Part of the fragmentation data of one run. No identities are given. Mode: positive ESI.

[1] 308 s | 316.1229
```text
picco 95.084 int. 8
picco 97.103 int. 8
picco 105.035 int. 10
picco 121.101 int. 8
picco 137.132 int. 8
picco 139.118 int. 6
picco 149.010 int. 6
picco 149.059 int. 100
picco 149.094 int. 6
picco 150.072 int. 18
picco 163.143 int. 7
picco 175.142 int. 6
picco 195.092 int. 5
picco 195.137 int. 6
picco 242.202 int. 7
picco 279.231 int. 33
picco 280.236 int. 6
picco 297.248 int. 7
```

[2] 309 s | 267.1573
```text
picco 93.070 int. 10
picco 95.087 int. 8
picco 97.056 int. 16
picco 109.102 int. 12
picco 121.092 int. 11
picco 138.996 int. 8
picco 163.143 int. 7
picco 197.022 int. 13
picco 212.113 int. 9
picco 221.037 int. 6
picco 223.197 int. 6
picco 228.200 int. 6
picco 249.093 int. 6
picco 249.131 int. 13
picco 249.158 int. 12
picco 249.188 int. 10
picco 251.198 int. 9
picco 267.154 int. 100
```

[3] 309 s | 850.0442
```text
picco 133.101 int. 10
picco 173.117 int. 12
picco 195.098 int. 9
picco 205.055 int. 10
picco 237.105 int. 10
picco 321.180 int. 11
picco 386.170 int. 10
picco 390.969 int. 10
picco 431.884 int. 9
picco 449.937 int. 9
picco 655.978 int. 11
picco 675.959 int. 10
picco 675.991 int. 11
picco 807.854 int. 9
picco 807.993 int. 100
picco 808.998 int. 21
picco 834.500 int. 9
picco 850.055 int. 46
```

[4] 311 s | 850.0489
```text
picco 164.959 int. 8
picco 195.150 int. 7
picco 196.094 int. 7
picco 323.138 int. 6
picco 423.235 int. 7
picco 434.957 int. 6
picco 437.041 int. 6
picco 437.194 int. 6
picco 447.262 int. 7
picco 466.242 int. 7
picco 534.316 int. 9
picco 543.970 int. 8
picco 675.977 int. 11
picco 807.852 int. 8
picco 807.998 int. 100
picco 808.977 int. 17
picco 810.024 int. 10
picco 847.429 int. 8
```

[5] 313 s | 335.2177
```text
picco 121.029 int. 8
picco 126.094 int. 8
picco 149.062 int. 9
picco 150.073 int. 10
picco 167.110 int. 6
picco 175.161 int. 6
picco 189.095 int. 6
picco 192.971 int. 6
picco 193.120 int. 7
picco 217.036 int. 6
picco 235.082 int. 7
picco 255.157 int. 8
picco 261.226 int. 7
picco 285.033 int. 8
picco 295.039 int. 7
picco 319.118 int. 6
picco 333.196 int. 11
picco 335.216 int. 100
```

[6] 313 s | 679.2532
```text
picco 227.123 int. 8
picco 335.218 int. 9
picco 337.102 int. 33
picco 337.234 int. 20
picco 338.106 int. 16
picco 351.211 int. 6
picco 365.047 int. 9
picco 365.131 int. 100
picco 365.199 int. 14
picco 366.139 int. 23
picco 366.188 int. 8
picco 367.172 int. 5
picco 367.246 int. 6
picco 641.273 int. 7
picco 643.281 int. 9
picco 677.359 int. 7
picco 677.397 int. 11
picco 677.434 int. 13
```

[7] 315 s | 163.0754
```text
picco 105.036 int. 26
picco 163.076 int. 100
```

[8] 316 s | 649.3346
```text
picco 315.121 int. 2
picco 335.133 int. 3
picco 335.217 int. 83
picco 336.224 int. 23
picco 337.104 int. 100
picco 337.199 int. 8
picco 337.237 int. 13
picco 338.052 int. 3
picco 338.108 int. 10
picco 338.237 int. 2
picco 339.240 int. 2
picco 365.121 int. 3
picco 366.132 int. 2
picco 647.315 int. 2
picco 647.374 int. 3
picco 649.333 int. 3
```

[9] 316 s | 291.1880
```text
picco 93.069 int. 87
picco 107.051 int. 75
picco 151.109 int. 50
picco 159.113 int. 62
picco 176.081 int. 49
picco 179.098 int. 75
picco 180.084 int. 80
picco 233.058 int. 33
picco 243.194 int. 51
picco 253.249 int. 68
picco 268.133 int. 71
picco 271.247 int. 55
picco 273.207 int. 49
picco 277.206 int. 34
picco 289.094 int. 38
picco 289.219 int. 33
picco 289.264 int. 45
picco 291.190 int. 100
```

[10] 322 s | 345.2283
```text
picco 97.100 int. 8
picco 105.039 int. 17
picco 106.034 int. 11
picco 125.091 int. 8
picco 139.099 int. 10
picco 139.118 int. 15
picco 163.074 int. 100
picco 164.070 int. 9
picco 165.085 int. 13
picco 189.108 int. 17
picco 201.114 int. 9
picco 211.134 int. 13
picco 227.130 int. 11
picco 265.204 int. 8
picco 321.039 int. 8
picco 325.206 int. 11
picco 327.250 int. 12
picco 343.191 int. 9
```

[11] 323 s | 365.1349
```text
picco 97.026 int. 7
picco 113.098 int. 4
picco 141.096 int. 4
picco 161.116 int. 5
picco 169.090 int. 3
picco 177.059 int. 6
picco 230.063 int. 4
picco 249.117 int. 5
picco 257.096 int. 4
picco 263.198 int. 3
picco 281.179 int. 5
picco 300.201 int. 6
picco 305.193 int. 4
picco 332.167 int. 3
picco 362.985 int. 5
picco 363.169 int. 10
picco 363.267 int. 5
picco 365.131 int. 100
```

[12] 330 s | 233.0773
```text
picco 135.119 int. 6
picco 175.149 int. 6
picco 189.038 int. 5
picco 191.185 int. 9
picco 217.044 int. 4
picco 233.077 int. 100
```

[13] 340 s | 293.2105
```text
picco 95.048 int. 4
picco 97.068 int. 10
picco 121.099 int. 4
picco 163.116 int. 8
picco 164.114 int. 5
picco 167.147 int. 4
picco 175.150 int. 4
picco 182.079 int. 6
picco 189.125 int. 4
picco 209.057 int. 4
picco 209.119 int. 9
picco 230.194 int. 6
picco 245.077 int. 4
picco 263.164 int. 5
picco 275.191 int. 5
picco 279.197 int. 5
picco 291.138 int. 4
picco 293.207 int. 100
```

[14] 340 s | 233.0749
```text
picco 158.090 int. 9
picco 191.174 int. 6
picco 233.078 int. 100
```

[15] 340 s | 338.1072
```text
picco 81.069 int. 4
picco 93.076 int. 6
picco 153.106 int. 5
picco 177.167 int. 7
picco 191.092 int. 4
picco 196.049 int. 5
picco 208.117 int. 4
picco 232.783 int. 4
picco 275.131 int. 4
picco 279.229 int. 6
picco 283.134 int. 4
picco 283.202 int. 4
picco 286.204 int. 4
picco 318.204 int. 5
picco 319.226 int. 8
picco 336.213 int. 12
picco 336.272 int. 5
picco 338.108 int. 100
```

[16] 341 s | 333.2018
```text
picco 105.032 int. 16
picco 106.026 int. 5
picco 123.122 int. 6
picco 148.995 int. 10
picco 149.059 int. 61
picco 150.065 int. 23
picco 176.116 int. 6
picco 181.049 int. 7
picco 181.112 int. 6
picco 187.001 int. 5
picco 238.191 int. 5
picco 258.186 int. 5
picco 279.228 int. 11
picco 315.130 int. 6
picco 315.234 int. 5
picco 316.169 int. 5
picco 331.205 int. 9
picco 333.201 int. 100
```

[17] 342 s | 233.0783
```text
picco 202.073 int. 5
picco 215.016 int. 3
picco 233.078 int. 100
```

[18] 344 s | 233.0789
```text
picco 102.018 int. 53
picco 105.018 int. 100
picco 121.102 int. 62
picco 122.085 int. 94
picco 197.011 int. 71
picco 215.115 int. 50
```

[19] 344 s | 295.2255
```text
picco 91.052 int. 17
picco 97.092 int. 20
picco 113.069 int. 22
picco 121.102 int. 18
picco 141.124 int. 35
picco 149.135 int. 16
picco 161.080 int. 20
picco 165.130 int. 19
picco 167.101 int. 20
picco 173.134 int. 17
picco 185.120 int. 20
picco 195.123 int. 20
picco 195.175 int. 20
picco 237.212 int. 33
picco 277.184 int. 25
picco 277.223 int. 34
picco 279.234 int. 100
picco 293.213 int. 49
```

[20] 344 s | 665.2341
```text
picco 173.090 int. 4
picco 283.162 int. 4
picco 337.039 int. 5
picco 337.104 int. 90
picco 337.240 int. 8
picco 337.334 int. 3
picco 338.108 int. 16
picco 349.173 int. 4
picco 351.119 int. 100
picco 351.215 int. 6
picco 351.260 int. 3
picco 352.118 int. 19
picco 353.114 int. 5
picco 365.130 int. 7
picco 367.153 int. 4
picco 371.200 int. 4
picco 663.340 int. 4
picco 663.395 int. 5
```

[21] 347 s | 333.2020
```text
picco 97.100 int. 4
picco 105.029 int. 4
picco 115.071 int. 4
picco 135.117 int. 4
picco 149.059 int. 34
picco 150.065 int. 4
picco 167.141 int. 3
picco 169.121 int. 3
picco 187.067 int. 4
picco 191.147 int. 3
picco 202.124 int. 3
picco 232.164 int. 4
picco 255.212 int. 4
picco 285.031 int. 4
picco 298.092 int. 5
picco 316.195 int. 5
picco 331.186 int. 36
picco 333.201 int. 100
```

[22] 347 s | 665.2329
```text
picco 97.070 int. 18
picco 142.083 int. 17
picco 250.111 int. 17
picco 253.127 int. 23
picco 269.194 int. 17
picco 279.148 int. 19
picco 291.183 int. 25
picco 331.223 int. 22
picco 335.207 int. 20
picco 337.108 int. 100
picco 351.127 int. 30
picco 351.207 int. 21
picco 365.128 int. 25
picco 367.173 int. 23
picco 389.247 int. 19
picco 663.267 int. 18
picco 663.417 int. 38
picco 665.227 int. 18
```

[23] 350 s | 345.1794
```text
picco 105.036 int. 22
picco 109.089 int. 11
picco 113.056 int. 11
picco 135.081 int. 11
picco 151.079 int. 14
picco 161.132 int. 17
picco 163.077 int. 100
picco 164.083 int. 20
picco 233.037 int. 13
picco 233.058 int. 12
picco 247.208 int. 11
picco 269.211 int. 12
picco 289.130 int. 15
picco 293.204 int. 19
picco 309.220 int. 12
picco 325.277 int. 15
picco 327.250 int. 12
picco 343.194 int. 14
```

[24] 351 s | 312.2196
```text
picco 91.056 int. 12
picco 93.068 int. 14
picco 95.083 int. 15
picco 121.098 int. 14
picco 127.101 int. 14
picco 147.092 int. 13
picco 149.059 int. 60
picco 171.090 int. 13
picco 181.130 int. 11
picco 201.164 int. 12
picco 219.144 int. 13
picco 232.184 int. 11
picco 247.207 int. 24
picco 275.196 int. 39
picco 293.141 int. 16
picco 293.210 int. 100
picco 294.216 int. 31
picco 295.222 int. 31
```

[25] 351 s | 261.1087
```text
picco 119.085 int. 8
picco 202.161 int. 6
picco 227.126 int. 6
picco 261.112 int. 100
```

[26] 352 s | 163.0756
```text
picco 105.033 int. 100
picco 122.100 int. 23
```

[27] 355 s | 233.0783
```text
picco 119.949 int. 6
picco 179.112 int. 9
picco 197.021 int. 5
picco 215.095 int. 5
picco 233.078 int. 100
```

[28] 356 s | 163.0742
```text
picco 105.036 int. 70
picco 163.073 int. 100
```

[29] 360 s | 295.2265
```text
picco 93.066 int. 30
picco 95.091 int. 34
picco 99.076 int. 16
picco 111.087 int. 19
picco 113.102 int. 17
picco 123.116 int. 17
picco 137.101 int. 21
picco 175.097 int. 16
picco 189.084 int. 17
picco 189.111 int. 33
picco 189.131 int. 16
picco 195.143 int. 19
picco 249.210 int. 19
picco 254.027 int. 16
picco 277.216 int. 87
picco 278.228 int. 20
picco 279.219 int. 16
picco 293.207 int. 100
```

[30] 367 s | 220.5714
```text
picco 91.057 int. 25
picco 97.059 int. 20
picco 105.016 int. 22
picco 105.035 int. 100
picco 135.081 int. 11
picco 163.034 int. 16
picco 163.049 int. 19
picco 163.073 int. 77
picco 194.965 int. 19
picco 197.017 int. 24
picco 215.024 int. 31
```

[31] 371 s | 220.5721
```text
picco 86.953 int. 10
picco 105.036 int. 25
picco 111.080 int. 10
picco 121.086 int. 18
picco 160.994 int. 23
picco 163.072 int. 100
picco 181.058 int. 14
picco 196.970 int. 12
picco 200.981 int. 10
picco 203.178 int. 9
picco 215.006 int. 41
picco 217.085 int. 11
```

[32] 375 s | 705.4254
```text
picco 131.075 int. 5
picco 133.087 int. 17
picco 177.099 int. 9
picco 177.113 int. 10
picco 247.205 int. 6
picco 254.138 int. 5
picco 291.187 int. 5
picco 291.223 int. 11
picco 365.137 int. 100
picco 366.134 int. 18
picco 404.266 int. 5
picco 405.293 int. 5
picco 451.232 int. 6
picco 702.939 int. 20
picco 703.254 int. 5
picco 703.393 int. 15
picco 703.441 int. 10
picco 705.425 int. 67
```

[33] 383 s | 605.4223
```text
picco 151.075 int. 3
picco 169.086 int. 2
picco 177.118 int. 8
picco 291.144 int. 3
picco 307.135 int. 3
picco 307.223 int. 23
picco 308.177 int. 2
picco 308.225 int. 3
picco 309.237 int. 9
picco 319.223 int. 25
picco 320.225 int. 15
picco 353.187 int. 3
picco 365.101 int. 4
picco 365.145 int. 4
picco 427.370 int. 3
picco 445.356 int. 3
picco 603.406 int. 6
picco 605.421 int. 100
```

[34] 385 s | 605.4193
```text
picco 89.062 int. 7
picco 133.083 int. 13
picco 149.095 int. 8
picco 169.085 int. 6
picco 174.088 int. 5
picco 227.083 int. 6
picco 279.216 int. 7
picco 290.231 int. 5
picco 292.217 int. 12
picco 298.164 int. 5
picco 310.240 int. 12
picco 319.216 int. 6
picco 427.352 int. 7
picco 445.349 int. 7
picco 584.510 int. 5
picco 602.355 int. 5
picco 603.368 int. 11
picco 605.421 int. 100
```

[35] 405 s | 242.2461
```text
picco 116.104 int. 5
picco 131.127 int. 6
picco 183.106 int. 4
picco 224.184 int. 7
picco 225.179 int. 7
picco 226.194 int. 4
picco 242.248 int. 100
```

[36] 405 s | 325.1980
```text
picco 111.118 int. 3
picco 113.100 int. 4
picco 129.118 int. 7
picco 151.098 int. 5
picco 161.115 int. 5
picco 162.911 int. 4
picco 165.121 int. 5
picco 171.136 int. 6
picco 177.163 int. 5
picco 207.127 int. 7
picco 238.145 int. 3
picco 238.988 int. 5
picco 249.257 int. 6
picco 269.134 int. 6
picco 277.096 int. 5
picco 323.215 int. 4
picco 323.257 int. 5
picco 325.196 int. 100
```

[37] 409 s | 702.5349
```text
picco 90.066 int. 8
picco 133.087 int. 27
picco 177.111 int. 24
picco 183.215 int. 16
picco 184.071 int. 22
picco 227.241 int. 10
picco 251.201 int. 8
picco 265.163 int. 10
picco 355.280 int. 17
picco 396.791 int. 8
picco 422.186 int. 7
picco 459.272 int. 10
picco 641.475 int. 36
picco 642.463 int. 9
picco 642.493 int. 12
picco 686.508 int. 14
picco 700.499 int. 8
picco 702.530 int. 100
```

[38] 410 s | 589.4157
```text
picco 83.056 int. 2
picco 109.025 int. 2
picco 133.087 int. 2
picco 250.984 int. 2
picco 261.249 int. 2
picco 279.229 int. 2
picco 307.241 int. 2
picco 409.252 int. 2
picco 409.342 int. 23
picco 410.284 int. 2
picco 410.341 int. 8
picco 413.383 int. 2
picco 427.351 int. 2
picco 531.361 int. 3
picco 531.385 int. 3
picco 559.452 int. 2
picco 587.417 int. 5
picco 589.419 int. 100
```

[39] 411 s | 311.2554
```text
picco 95.084 int. 5
picco 111.124 int. 5
picco 171.103 int. 2
picco 173.137 int. 3
picco 173.934 int. 3
picco 175.143 int. 5
picco 183.133 int. 4
picco 195.130 int. 2
picco 233.091 int. 6
picco 233.122 int. 4
picco 252.196 int. 3
picco 253.180 int. 3
picco 278.039 int. 2
picco 289.152 int. 6
picco 293.211 int. 5
picco 295.151 int. 2
picco 309.284 int. 3
picco 311.253 int. 100
```

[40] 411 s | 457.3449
```text
picco 87.045 int. 49
picco 111.108 int. 55
picco 133.090 int. 53
picco 156.105 int. 51
picco 167.110 int. 47
picco 177.084 int. 50
picco 197.135 int. 50
picco 213.122 int. 47
picco 297.196 int. 52
picco 354.307 int. 46
picco 374.345 int. 47
picco 420.348 int. 45
picco 437.360 int. 67
picco 438.330 int. 78
picco 438.361 int. 100
picco 441.334 int. 45
picco 455.331 int. 91
picco 455.375 int. 53
```

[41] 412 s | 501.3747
```text
picco 117.095 int. 2
picco 149.060 int. 2
picco 149.133 int. 2
picco 173.120 int. 2
picco 179.086 int. 1
picco 185.139 int. 2
picco 187.124 int. 2
picco 192.173 int. 2
picco 199.087 int. 2
picco 219.184 int. 2
picco 251.136 int. 2
picco 291.218 int. 1
picco 310.242 int. 2
picco 389.222 int. 2
picco 499.166 int. 4
picco 499.293 int. 2
picco 499.325 int. 2
picco 501.370 int. 100
```

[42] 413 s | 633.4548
```text
picco 105.028 int. 38
picco 138.094 int. 49
picco 160.102 int. 47
picco 233.043 int. 42
picco 234.072 int. 36
picco 271.254 int. 54
picco 280.203 int. 38
picco 312.244 int. 37
picco 333.183 int. 49
picco 337.102 int. 75
picco 337.275 int. 45
picco 403.228 int. 38
picco 435.191 int. 36
picco 450.364 int. 42
picco 509.408 int. 35
picco 630.462 int. 69
picco 631.374 int. 74
picco 631.437 int. 100
```

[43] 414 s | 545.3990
```text
picco 83.063 int. 2
picco 126.059 int. 3
picco 167.110 int. 2
picco 233.063 int. 2
picco 263.029 int. 2
picco 263.239 int. 2
picco 282.092 int. 3
picco 298.286 int. 3
picco 319.106 int. 2
picco 332.200 int. 2
picco 333.174 int. 2
picco 355.271 int. 4
picco 375.173 int. 2
picco 487.336 int. 3
picco 536.840 int. 2
picco 543.342 int. 3
picco 543.388 int. 5
picco 545.398 int. 100
```

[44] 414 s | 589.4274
```text
picco 131.087 int. 2
picco 159.124 int. 3
picco 165.133 int. 3
picco 220.136 int. 3
picco 241.181 int. 2
picco 257.144 int. 2
picco 262.124 int. 2
picco 275.185 int. 2
picco 297.224 int. 2
picco 340.221 int. 2
picco 389.241 int. 3
picco 409.343 int. 7
picco 410.329 int. 4
picco 480.147 int. 3
picco 507.285 int. 2
picco 508.386 int. 2
picco 531.393 int. 2
picco 589.425 int. 100
```

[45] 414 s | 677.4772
```text
picco 133.089 int. 2
picco 159.081 int. 2
picco 175.093 int. 2
picco 189.160 int. 2
picco 235.096 int. 2
picco 249.146 int. 2
picco 277.215 int. 2
picco 337.061 int. 2
picco 337.107 int. 5
picco 338.098 int. 2
picco 355.279 int. 5
picco 365.136 int. 16
picco 365.203 int. 2
picco 657.494 int. 2
picco 658.442 int. 2
picco 675.427 int. 3
picco 675.476 int. 2
picco 677.480 int. 100
```

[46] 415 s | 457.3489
```text
picco 113.099 int. 1
picco 178.992 int. 1
picco 203.173 int. 2
picco 206.160 int. 1
picco 207.170 int. 3
picco 229.156 int. 6
picco 233.154 int. 3
picco 247.171 int. 2
picco 285.175 int. 2
picco 289.181 int. 2
picco 423.324 int. 1
picco 437.349 int. 3
picco 439.334 int. 2
picco 439.362 int. 1
picco 440.325 int. 2
picco 455.273 int. 2
picco 455.353 int. 12
picco 457.346 int. 100
```

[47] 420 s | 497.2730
```text
picco 239.123 int. 28
picco 283.148 int. 22
picco 285.252 int. 22
picco 287.164 int. 27
picco 303.179 int. 21
picco 307.185 int. 26
picco 369.180 int. 36
picco 440.365 int. 21
picco 457.289 int. 23
picco 457.329 int. 48
picco 458.337 int. 55
picco 479.370 int. 36
picco 479.404 int. 52
picco 480.398 int. 29
picco 494.399 int. 28
picco 494.476 int. 21
picco 495.336 int. 29
picco 497.279 int. 100
```

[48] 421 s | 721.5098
```text
picco 189.125 int. 1
picco 191.176 int. 2
picco 198.087 int. 2
picco 237.221 int. 2
picco 269.130 int. 2
picco 322.151 int. 1
picco 334.103 int. 1
picco 337.092 int. 2
picco 339.201 int. 1
picco 365.144 int. 3
picco 407.185 int. 2
picco 445.171 int. 2
picco 479.311 int. 2
picco 524.293 int. 1
picco 653.145 int. 1
picco 718.524 int. 1
picco 719.454 int. 4
picco 721.503 int. 100
```

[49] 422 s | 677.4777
```text
picco 144.070 int. 2
picco 195.099 int. 1
picco 229.135 int. 2
picco 255.143 int. 1
picco 266.226 int. 1
picco 335.210 int. 1
picco 337.102 int. 17
picco 338.105 int. 3
picco 355.290 int. 3
picco 365.135 int. 24
picco 366.133 int. 4
picco 375.290 int. 1
picco 376.284 int. 1
picco 379.205 int. 1
picco 432.340 int. 1
picco 675.341 int. 1
picco 675.428 int. 4
picco 677.476 int. 100
```

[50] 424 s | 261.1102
```text
picco 219.106 int. 67
picco 245.222 int. 100
```

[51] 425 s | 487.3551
```text
picco 89.064 int. 6
picco 137.129 int. 10
picco 174.129 int. 6
picco 185.096 int. 6
picco 189.112 int. 6
picco 203.184 int. 7
picco 227.122 int. 5
picco 241.135 int. 6
picco 247.122 int. 8
picco 295.215 int. 7
picco 296.206 int. 7
picco 313.186 int. 6
picco 335.215 int. 7
picco 458.340 int. 7
picco 469.326 int. 7
picco 485.071 int. 6
picco 485.327 int. 18
picco 487.357 int. 100
```

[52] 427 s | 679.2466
```text
picco 195.099 int. 6
picco 221.125 int. 6
picco 250.156 int. 7
picco 251.078 int. 7
picco 251.127 int. 7
picco 337.105 int. 58
picco 338.101 int. 7
picco 365.057 int. 13
picco 365.131 int. 87
picco 366.085 int. 6
picco 366.137 int. 22
picco 375.222 int. 6
picco 579.276 int. 6
picco 597.938 int. 6
picco 676.421 int. 8
picco 677.266 int. 8
picco 677.376 int. 8
picco 677.474 int. 100
```

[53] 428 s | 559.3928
```text
picco 110.061 int. 58
picco 173.140 int. 59
picco 229.192 int. 66
picco 233.086 int. 90
picco 235.093 int. 68
picco 253.193 int. 74
picco 263.147 int. 68
picco 296.169 int. 60
picco 303.118 int. 69
picco 303.170 int. 100
picco 307.207 int. 60
picco 335.220 int. 58
picco 363.213 int. 60
picco 377.319 int. 66
picco 391.705 int. 67
picco 460.287 int. 62
picco 543.467 int. 79
picco 556.436 int. 60
```

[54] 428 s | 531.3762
```text
picco 111.051 int. 6
picco 117.096 int. 6
picco 165.130 int. 6
picco 190.170 int. 5
picco 211.113 int. 6
picco 233.121 int. 10
picco 255.191 int. 5
picco 261.146 int. 6
picco 261.180 int. 6
picco 277.217 int. 19
picco 278.225 int. 8
picco 298.151 int. 6
picco 330.205 int. 6
picco 339.308 int. 6
picco 363.167 int. 5
picco 407.294 int. 6
picco 529.324 int. 18
picco 531.378 int. 100
```

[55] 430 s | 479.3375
```text
picco 133.084 int. 35
picco 159.115 int. 29
picco 168.074 int. 29
picco 177.111 int. 58
picco 197.225 int. 28
picco 222.094 int. 33
picco 222.116 int. 37
picco 235.131 int. 100
picco 237.113 int. 28
picco 283.147 int. 43
picco 283.179 int. 36
picco 284.178 int. 34
picco 337.206 int. 28
picco 423.319 int. 33
picco 477.281 int. 33
picco 477.311 int. 48
picco 477.356 int. 27
picco 479.344 int. 90
```

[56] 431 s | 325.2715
```text
picco 81.069 int. 100
picco 97.099 int. 70
picco 197.125 int. 82
picco 237.079 int. 20
picco 245.237 int. 87
picco 249.251 int. 49
picco 291.282 int. 84
picco 307.215 int. 64
picco 321.865 int. 30
picco 323.227 int. 45
picco 323.249 int. 53
```

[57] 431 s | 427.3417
```text
picco 98.109 int. 9
picco 123.081 int. 10
picco 129.090 int. 9
picco 145.105 int. 11
picco 155.079 int. 10
picco 161.135 int. 10
picco 165.165 int. 9
picco 185.134 int. 11
picco 196.163 int. 11
picco 227.120 int. 11
picco 239.182 int. 9
picco 275.237 int. 9
picco 409.299 int. 11
picco 409.324 int. 10
picco 410.280 int. 11
picco 410.338 int. 13
picco 425.323 int. 10
picco 427.338 int. 100
```

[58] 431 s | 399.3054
```text
picco 83.052 int. 8
picco 91.057 int. 15
picco 125.060 int. 9
picco 127.111 int. 8
picco 140.052 int. 13
picco 146.069 int. 9
picco 173.082 int. 9
picco 173.127 int. 9
picco 175.151 int. 8
picco 179.183 int. 8
picco 198.018 int. 8
picco 199.080 int. 9
picco 236.122 int. 9
picco 295.082 int. 11
picco 298.205 int. 8
picco 382.324 int. 7
picco 397.359 int. 8
picco 399.305 int. 100
```

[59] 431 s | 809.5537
```text
picco 123.080 int. 13
picco 167.075 int. 8
picco 273.145 int. 8
picco 289.247 int. 8
picco 300.168 int. 8
picco 353.260 int. 12
picco 356.229 int. 7
picco 411.360 int. 10
picco 479.320 int. 7
picco 491.339 int. 10
picco 492.323 int. 12
picco 493.256 int. 10
picco 495.348 int. 10
picco 591.380 int. 8
picco 806.628 int. 9
picco 807.510 int. 10
picco 807.578 int. 9
picco 809.557 int. 100
```

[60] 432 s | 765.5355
```text
picco 125.056 int. 4
picco 149.063 int. 4
picco 151.115 int. 4
picco 193.129 int. 4
picco 208.155 int. 3
picco 239.179 int. 3
picco 248.158 int. 5
picco 300.291 int. 6
picco 337.113 int. 7
picco 353.261 int. 5
picco 365.141 int. 5
picco 369.230 int. 4
picco 375.288 int. 4
picco 411.379 int. 6
picco 451.314 int. 4
picco 763.423 int. 4
picco 763.499 int. 5
picco 765.532 int. 100
```

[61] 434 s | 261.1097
```text
picco 146.068 int. 7
picco 261.107 int. 100
```

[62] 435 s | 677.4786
```text
picco 169.095 int. 1
picco 183.076 int. 1
picco 189.111 int. 1
picco 227.134 int. 2
picco 265.128 int. 1
picco 337.102 int. 12
picco 338.060 int. 2
picco 338.107 int. 3
picco 349.271 int. 1
picco 365.133 int. 24
picco 366.140 int. 5
picco 367.179 int. 1
picco 394.297 int. 1
picco 674.463 int. 1
picco 675.303 int. 1
picco 675.395 int. 2
picco 675.457 int. 2
picco 677.481 int. 100
```

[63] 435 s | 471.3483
```text
picco 177.151 int. 54
picco 177.167 int. 49
picco 199.109 int. 39
picco 223.179 int. 41
picco 305.241 int. 41
picco 323.223 int. 42
picco 369.284 int. 38
picco 369.323 int. 91
picco 392.323 int. 42
picco 411.321 int. 100
picco 412.316 int. 40
picco 427.366 int. 40
picco 453.340 int. 52
picco 455.359 int. 39
picco 468.439 int. 43
picco 469.329 int. 62
picco 469.366 int. 43
picco 469.452 int. 39
```

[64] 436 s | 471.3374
```text
picco 105.072 int. 7
picco 131.077 int. 6
picco 149.022 int. 9
picco 149.065 int. 9
picco 177.165 int. 7
picco 189.041 int. 7
picco 223.161 int. 9
picco 243.205 int. 9
picco 261.226 int. 8
picco 277.203 int. 7
picco 305.252 int. 12
picco 339.233 int. 9
picco 339.275 int. 13
picco 435.328 int. 7
picco 454.337 int. 8
picco 455.343 int. 10
picco 469.324 int. 14
picco 471.332 int. 100
```

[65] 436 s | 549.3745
```text
picco 133.086 int. 4
picco 159.116 int. 5
picco 200.080 int. 6
picco 241.141 int. 5
picco 245.223 int. 5
picco 255.216 int. 4
picco 274.169 int. 5
picco 297.078 int. 4
picco 337.109 int. 26
picco 338.096 int. 7
picco 343.209 int. 5
picco 377.258 int. 5
picco 381.190 int. 6
picco 401.396 int. 4
picco 473.297 int. 5
picco 546.430 int. 5
picco 547.364 int. 14
picco 549.379 int. 100
```

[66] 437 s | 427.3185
```text
picco 109.102 int. 31
picco 110.093 int. 32
picco 137.131 int. 32
picco 167.097 int. 39
picco 169.106 int. 29
picco 177.175 int. 34
picco 189.125 int. 31
picco 230.180 int. 47
picco 247.212 int. 29
picco 271.192 int. 30
picco 300.247 int. 53
picco 311.255 int. 45
picco 367.341 int. 39
picco 382.318 int. 29
picco 407.321 int. 35
picco 410.319 int. 33
picco 410.350 int. 39
picco 411.350 int. 100
```

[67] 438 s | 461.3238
```text
picco 121.098 int. 4
picco 175.152 int. 4
picco 192.116 int. 4
picco 262.190 int. 5
picco 276.203 int. 5
picco 291.220 int. 4
picco 308.262 int. 4
picco 333.155 int. 4
picco 422.314 int. 4
picco 440.367 int. 4
picco 441.362 int. 6
picco 443.307 int. 8
picco 443.351 int. 5
picco 445.327 int. 4
picco 458.343 int. 5
picco 459.315 int. 11
picco 459.355 int. 7
picco 461.324 int. 100
```

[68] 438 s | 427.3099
```text
picco 96.098 int. 6
picco 116.074 int. 4
picco 131.084 int. 8
picco 165.170 int. 7
picco 166.097 int. 6
picco 174.138 int. 4
picco 204.091 int. 5
picco 217.172 int. 7
picco 239.238 int. 5
picco 241.167 int. 4
picco 267.172 int. 5
picco 273.215 int. 5
picco 377.309 int. 6
picco 409.335 int. 9
picco 411.360 int. 5
picco 412.350 int. 5
picco 425.267 int. 5
picco 427.306 int. 100
```

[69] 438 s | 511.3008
```text
picco 95.088 int. 100
picco 99.048 int. 72
picco 161.131 int. 87
picco 186.151 int. 77
picco 190.177 int. 86
picco 193.121 int. 71
picco 197.012 int. 95
picco 212.133 int. 88
picco 221.115 int. 86
picco 275.203 int. 83
picco 298.239 int. 67
picco 301.200 int. 83
picco 302.302 int. 90
picco 327.202 int. 82
picco 356.082 int. 86
picco 387.237 int. 74
picco 465.376 int. 78
picco 509.241 int. 78
```

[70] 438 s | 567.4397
```text
picco 133.088 int. 56
picco 187.149 int. 46
picco 200.129 int. 49
picco 208.140 int. 68
picco 241.193 int. 46
picco 259.240 int. 43
picco 283.284 int. 51
picco 311.299 int. 44
picco 337.105 int. 51
picco 365.121 int. 57
picco 368.305 int. 56
picco 368.354 int. 100
picco 392.311 int. 47
picco 466.395 int. 46
picco 546.355 int. 44
picco 564.361 int. 56
picco 565.359 int. 82
picco 565.391 int. 44
```

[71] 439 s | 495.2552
```text
picco 125.060 int. 25
picco 127.120 int. 25
picco 140.069 int. 37
picco 177.081 int. 28
picco 177.116 int. 42
picco 178.075 int. 34
picco 197.233 int. 26
picco 209.153 int. 35
picco 283.168 int. 66
picco 286.275 int. 26
picco 420.266 int. 34
picco 475.342 int. 38
picco 479.375 int. 79
picco 480.405 int. 49
picco 492.421 int. 27
picco 493.295 int. 54
picco 493.331 int. 100
picco 495.251 int. 66
```

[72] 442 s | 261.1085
```text
picco 181.156 int. 7
picco 226.962 int. 8
picco 245.217 int. 7
picco 261.109 int. 100
```

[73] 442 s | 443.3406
```text
picco 137.139 int. 6
picco 139.131 int. 7
picco 151.071 int. 8
picco 179.058 int. 8
picco 233.195 int. 6
picco 239.168 int. 12
picco 241.156 int. 7
picco 249.157 int. 6
picco 267.181 int. 9
picco 287.209 int. 7
picco 309.209 int. 8
picco 368.266 int. 9
picco 377.354 int. 6
picco 403.317 int. 8
picco 425.338 int. 18
picco 426.363 int. 7
picco 441.324 int. 25
picco 443.335 int. 100
```

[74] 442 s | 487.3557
```text
picco 112.121 int. 9
picco 147.120 int. 10
picco 149.081 int. 7
picco 173.096 int. 8
picco 181.157 int. 10
picco 218.058 int. 8
picco 243.132 int. 8
picco 297.227 int. 7
picco 325.234 int. 11
picco 383.332 int. 16
picco 411.311 int. 14
picco 427.080 int. 7
picco 469.269 int. 7
picco 471.345 int. 14
picco 472.370 int. 8
picco 485.330 int. 37
picco 485.396 int. 12
picco 487.359 int. 100
```

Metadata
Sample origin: Homo sapiens
Mass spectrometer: maXis
Preparation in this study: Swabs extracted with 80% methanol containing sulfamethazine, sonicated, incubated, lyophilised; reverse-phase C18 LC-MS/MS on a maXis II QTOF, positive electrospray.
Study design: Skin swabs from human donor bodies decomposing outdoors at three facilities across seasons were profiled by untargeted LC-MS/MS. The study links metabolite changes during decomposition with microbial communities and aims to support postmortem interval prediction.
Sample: extract: 80% methanol; material: skin swab; clinical group: deceased; method: reverse phase C18, positive ESI, maXis II; treatment: decomposition of donor body outdoors
Title: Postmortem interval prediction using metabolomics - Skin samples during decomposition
